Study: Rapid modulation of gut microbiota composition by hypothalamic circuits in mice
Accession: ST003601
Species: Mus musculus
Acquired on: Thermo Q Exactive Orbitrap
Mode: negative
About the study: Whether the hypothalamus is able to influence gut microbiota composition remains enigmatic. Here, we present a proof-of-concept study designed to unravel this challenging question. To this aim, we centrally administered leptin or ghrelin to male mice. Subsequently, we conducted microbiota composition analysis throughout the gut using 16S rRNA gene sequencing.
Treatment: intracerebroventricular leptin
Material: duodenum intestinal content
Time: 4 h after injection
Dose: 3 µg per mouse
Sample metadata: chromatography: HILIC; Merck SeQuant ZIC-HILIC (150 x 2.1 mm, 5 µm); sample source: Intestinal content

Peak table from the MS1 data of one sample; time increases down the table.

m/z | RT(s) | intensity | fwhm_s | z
118.0524 | 324 | 3.0e4 | 52 | -
145.0153 | 328 | 6.5e5 | 13 | -
514.3168 | 328 | 4.0e5 | 36 | -
168.9821 | 328 | 1.7e5 | 19 | -
61.9875 | 328 | 3.1e4 | 16 | -
401.1568 | 328 | 3.0e4 | 16 | -
535.0902 | 331 | 5.5e4 | 32 | -
514.2114 | 331 | 4.1e4 | 29 | -
182.9980 | 334 | 2.4e5 | 13 | -
514.3471 | 334 | 1.3e5 | 26 | -
91.9905 | 334 | 1.3e5 | 23 | -
185.0574 | 334 | 5.5e4 | 23 | -
79.9563 | 334 | 3.4e4 | 65 | -
91.0015 | 337 | 5.7e5 | 39 | -
128.5744 | 337 | 3.4e5 | 32 | -
515.3183 | 337 | 2.1e5 | 19 | -
128.8251 | 337 | 8.3e4 | 32 | -
271.1279 | 337 | 6.4e4 | 26 | -
183.0570 | 337 | 5.0e4 | 29 | -
192.0675 | 337 | 3.9e4 | 29 | -
71.7951 | 337 | 3.2e4 | 29 | -
514.5962 | 341 | 6.8e4 | 32 | -
217.0834 | 341 | 5.5e4 | 13 | -
244.9855 | 341 | 4.1e4 | 72 | -
337.0386 | 341 | 3.7e4 | 16 | -
480.2762 | 341 | 2.8e4 | 19 | -
531.2992 | 344 | 1.4e5 | 13 | -
79.9557 | 344 | 3.5e4 | 58 | -
158.0106 | 344 | 2.3e4 | 16 | -
117.0206 | 347 | 8.0e5 | 29 | -
473.1453 | 347 | 5.8e5 | 13 | -
408.0907 | 347 | 3.8e5 | 13 | -
188.0361 | 347 | 1.2e5 | 13 | -
704.2982 | 347 | 9.1e4 | 13 | -
500.2683 | 350 | 6.4e5 | 13 | 1
90.9815 | 350 | 1.7e5 | 16 | -
189.0048 | 350 | 1.4e5 | 13 | -
94.0121 | 350 | 2.8e4 | 19 | -
512.1963 | 354 | 5.0e4 | 13 | -
286.0026 | 357 | 6.8e5 | 16 | -
